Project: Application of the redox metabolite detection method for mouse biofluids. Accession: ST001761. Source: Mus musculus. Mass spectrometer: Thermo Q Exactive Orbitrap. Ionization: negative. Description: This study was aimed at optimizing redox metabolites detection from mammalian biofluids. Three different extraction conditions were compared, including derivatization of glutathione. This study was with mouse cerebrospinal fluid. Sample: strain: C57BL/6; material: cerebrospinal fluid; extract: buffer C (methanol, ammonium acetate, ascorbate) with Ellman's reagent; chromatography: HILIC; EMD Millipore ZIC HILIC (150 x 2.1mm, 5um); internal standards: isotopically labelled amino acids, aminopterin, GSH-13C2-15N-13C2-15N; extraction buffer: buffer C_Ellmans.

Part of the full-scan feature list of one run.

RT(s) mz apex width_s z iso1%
659 115.077 3.5e5 35 - -
659 261.967 3.0e5 17 - -
659 87.046 1.8e5 53 - -
659 571.000 1.5e5 5 - -
659 307.990 1.5e5 5 - -
659 288.977 1.5e5 26 - -
659 330.048 1.2e5 17 1 33
659 197.997 1.1e5 11 - -
659 363.070 1.1e5 22 - -
659 308.982 1.0e5 5 - -
659 568.985 9.0e4 13 - -
659 258.986 7.8e4 4 - -
659 112.988 6.7e4 68 - -
659 239.004 5.6e4 15 - -
659 259.978 5.3e4 5 - -
659 362.995 5.0e4 6 - -
662 412.009 5.0e4 24 - -
663 348.059 9.2e4 18 1 14
663 767.983 8.2e4 15 - -
664 259.985 2.8e5 4 - -
664 260.993 2.4e5 3 1 13
664 276.988 1.1e5 5 - -
664 321.986 1.0e5 4 - -
664 416.948 8.8e4 5 - -
664 229.987 7.2e4 4 - -
664 602.989 7.0e4 4 - -
664 277.996 5.2e4 4 - -
665 257.982 8.9e5 4 1 12
665 426.939 4.5e5 5 1 14
665 790.944 4.0e5 13 1 45
665 571.000 2.4e5 5 1 22
665 142.999 1.4e5 35 - -
665 197.978 1.4e5 53 - -
665 351.058 1.1e5 4 - -
665 278.999 8.7e4 4 - -
665 175.018 8.6e4 9 - -
665 275.014 7.6e4 4 - -
665 362.995 6.7e4 4 - -
665 375.039 6.5e4 4 - -
665 359.044 5.9e4 6 - -
